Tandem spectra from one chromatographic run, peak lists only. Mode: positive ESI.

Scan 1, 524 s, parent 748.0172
745.179 [100]
745.516 [68]
744.845 [66]
117.095 [64]
175.136 [43]
447.293 [33]
607.363 [27]
745.852 [24]
549.327 [22]
433.241 [22]
157.126 [21]
389.251 [21]
491.284 [20]
744.492 [19]

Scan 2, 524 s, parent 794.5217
794.523 [100]
117.095 [10]
175.135 [8]
157.107 [5]
447.293 [4]
115.079 [4]
157.128 [3]
87.048 [3]
791.505 [3]
233.178 [3]
753.466 [3]
186.127 [3]
99.084 [3]
389.249 [3]

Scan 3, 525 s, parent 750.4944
750.494 [100]
747.821 [7]
748.156 [7]
117.095 [6]
747.487 [5]
175.136 [5]
723.447 [4]
233.176 [4]
748.487 [4]
447.291 [4]
491.285 [3]
665.413 [3]
186.127 [3]
389.253 [3]

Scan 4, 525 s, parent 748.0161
745.182 [100]
744.847 [94]
117.095 [71]
745.515 [64]
175.136 [56]
447.295 [39]
157.125 [35]
745.847 [35]
103.041 [33]
157.108 [31]
491.285 [28]
549.323 [28]
433.243 [26]
186.128 [24]

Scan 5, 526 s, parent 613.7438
611.065 [100]
610.736 [96]
611.402 [67]
117.094 [37]
611.734 [35]
389.252 [19]
447.292 [18]
505.335 [17]
407.189 [17]
115.080 [13]
612.066 [12]
175.135 [12]
103.044 [11]
133.088 [11]

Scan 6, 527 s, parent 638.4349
117.095 [100]
175.137 [92]
447.296 [82]
505.334 [80]
389.252 [65]
621.409 [54]
635.407 [52]
157.126 [43]
99.085 [42]
597.343 [41]
166.095 [41]
331.209 [39]
563.376 [38]
371.244 [37]

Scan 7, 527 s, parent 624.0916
622.027 [100]
621.414 [86]
389.253 [73]
117.095 [68]
447.290 [66]
175.136 [51]
505.335 [45]
563.371 [43]
133.089 [40]
157.125 [36]
611.369 [36]
233.178 [35]
89.064 [34]
99.084 [31]

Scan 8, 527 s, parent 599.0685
596.058 [100]
596.392 [63]
596.725 [40]
117.096 [25]
447.292 [23]
389.254 [21]
175.138 [19]
505.335 [18]
313.202 [15]
597.065 [14]
390.263 [13]
157.127 [12]
233.177 [12]
421.204 [12]

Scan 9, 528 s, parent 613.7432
610.733 [100]
611.069 [97]
611.404 [54]
611.734 [22]
117.094 [15]
447.296 [13]
612.073 [12]
389.256 [10]
610.389 [10]
175.136 [9]
505.326 [8]
313.201 [7]
407.194 [6]
563.373 [6]

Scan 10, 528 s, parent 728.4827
728.483 [100]
117.095 [6]
389.253 [5]
175.137 [4]
447.294 [4]
233.179 [3]
186.127 [3]
447.263 [3]
117.057 [3]
157.126 [3]
99.084 [3]
505.330 [3]
563.371 [3]
621.387 [2]

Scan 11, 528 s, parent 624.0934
117.095 [100]
622.029 [93]
389.255 [84]
447.293 [74]
175.138 [61]
621.420 [54]
505.337 [50]
133.090 [49]
233.178 [44]
563.382 [42]
99.085 [41]
331.211 [39]
313.201 [39]
611.363 [37]

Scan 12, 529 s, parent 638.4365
635.074 [100]
447.295 [72]
635.415 [71]
505.339 [67]
117.095 [62]
389.248 [51]
175.137 [46]
233.178 [38]
621.420 [38]
635.744 [33]
481.263 [29]
634.738 [29]
157.126 [26]
539.301 [24]

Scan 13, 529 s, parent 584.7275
582.371 [100]
582.871 [77]
581.711 [61]
581.383 [42]
582.048 [31]
389.252 [28]
117.096 [26]
447.293 [19]
175.137 [18]
313.201 [17]
331.210 [15]
435.218 [15]
371.242 [14]
377.178 [13]

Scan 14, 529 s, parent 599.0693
596.393 [100]
596.060 [76]
596.728 [50]
597.064 [26]
505.337 [13]
597.391 [12]
117.095 [11]
447.292 [11]
389.256 [10]
595.326 [8]
115.081 [8]
331.213 [7]
313.207 [7]
175.140 [6]

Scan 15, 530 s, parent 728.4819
728.482 [100]
117.095 [6]
175.136 [5]
563.346 [4]
447.293 [4]
389.255 [4]
447.261 [3]
621.388 [3]
699.478 [3]
389.219 [3]
313.200 [2]
157.107 [2]
117.058 [2]
233.179 [2]

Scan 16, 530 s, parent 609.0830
447.295 [100]
389.252 [99]
505.333 [84]
117.095 [76]
393.213 [71]
175.138 [54]
233.177 [48]
157.125 [42]
133.090 [41]
451.256 [41]
313.201 [40]
331.216 [39]
563.381 [38]
371.247 [37]

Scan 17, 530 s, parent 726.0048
117.095 [100]
175.137 [66]
157.106 [38]
389.252 [37]
99.085 [35]
233.177 [34]
563.346 [34]
115.079 [32]
447.294 [30]
699.480 [29]
447.258 [28]
505.302 [27]
331.210 [27]
157.125 [27]

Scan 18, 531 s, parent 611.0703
611.068 [100]
117.096 [16]
447.292 [14]
389.254 [13]
563.382 [10]
505.339 [8]
331.213 [6]
313.202 [6]
393.212 [6]
175.137 [5]
371.240 [5]
382.225 [5]
186.129 [5]
115.078 [4]

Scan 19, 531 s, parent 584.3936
581.385 [100]
582.376 [72]
581.717 [68]
582.053 [54]
582.869 [42]
117.096 [22]
299.141 [18]
447.295 [16]
389.253 [15]
175.137 [15]
313.203 [14]
505.333 [13]
371.248 [12]
103.043 [10]

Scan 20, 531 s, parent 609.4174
117.095 [100]
389.252 [80]
447.296 [75]
505.340 [60]
393.213 [49]
563.379 [48]
567.333 [40]
606.396 [37]
233.178 [33]
133.089 [29]
509.293 [29]
177.114 [28]
429.286 [28]
175.137 [27]

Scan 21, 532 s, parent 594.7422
117.097 [100]
389.250 [87]
175.138 [76]
563.375 [73]
447.291 [70]
505.334 [65]
581.353 [60]
331.214 [56]
349.186 [41]
133.090 [40]
99.084 [38]
313.204 [33]
87.050 [32]
523.308 [32]

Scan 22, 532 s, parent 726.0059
722.495 [100]
175.137 [80]
117.095 [78]
233.176 [56]
447.295 [49]
722.990 [44]
389.254 [43]
679.419 [40]
505.333 [39]
505.302 [37]
157.108 [36]
99.085 [29]
157.127 [28]
115.079 [27]

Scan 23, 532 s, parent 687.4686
117.095 [100]
684.440 [72]
629.758 [69]
629.430 [67]
175.137 [58]
630.090 [57]
685.209 [51]
133.089 [44]
685.473 [43]
177.115 [43]
157.126 [41]
685.450 [40]
313.202 [36]
447.290 [36]

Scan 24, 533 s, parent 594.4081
117.095 [100]
389.251 [61]
447.292 [58]
591.385 [55]
505.334 [50]
175.136 [48]
331.212 [47]
563.371 [39]
349.187 [37]
133.091 [35]
313.203 [34]
581.349 [28]
89.065 [28]
115.080 [28]

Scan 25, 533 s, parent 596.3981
596.395 [100]
117.096 [12]
505.329 [11]
447.294 [11]
389.253 [10]
563.373 [8]
313.201 [7]
175.139 [7]
581.350 [6]
331.212 [6]
349.187 [6]
87.048 [5]
407.222 [4]
371.242 [4]

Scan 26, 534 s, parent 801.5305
801.531 [100]
117.096 [8]
447.297 [6]
175.137 [5]
157.127 [4]
186.128 [4]
389.254 [4]
505.337 [3]
233.178 [3]
593.354 [3]
709.439 [3]
477.273 [3]
115.081 [3]
157.107 [3]

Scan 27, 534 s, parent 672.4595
670.459 [100]
669.445 [29]
669.954 [15]
117.095 [8]
175.137 [8]
389.253 [7]
615.088 [6]
99.084 [6]
133.088 [6]
669.102 [6]
669.767 [5]
89.063 [5]
144.080 [5]
87.050 [4]

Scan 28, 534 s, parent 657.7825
117.095 [100]
175.138 [85]
133.091 [84]
655.096 [83]
177.115 [70]
654.755 [67]
655.427 [55]
600.071 [52]
654.425 [49]
447.295 [48]
99.084 [48]
389.258 [44]
600.408 [41]
563.376 [40]

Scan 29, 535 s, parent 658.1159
117.095 [100]
133.090 [91]
655.096 [90]
175.136 [88]
655.430 [78]
505.333 [66]
447.293 [63]
563.378 [58]
654.758 [56]
389.256 [52]
177.115 [51]
115.080 [50]
89.065 [47]
621.414 [46]

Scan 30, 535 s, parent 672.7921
670.458 [100]
670.962 [68]
669.445 [23]
117.095 [22]
669.771 [13]
175.136 [13]
389.253 [10]
447.296 [10]
669.957 [9]
505.333 [8]
621.412 [8]
313.202 [8]
177.115 [7]
614.745 [7]

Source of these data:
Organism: Mus musculus
Instrument: impact
Time: day 7 post-infection
Method: LC-MS C18 positive ESI, maXis Impact
Health: healthy
Extract: 50% methanol
Treatment: uninfected control
Latitude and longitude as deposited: 32.84 N, 117.26 W
Infection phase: post
Material: feces
Accession: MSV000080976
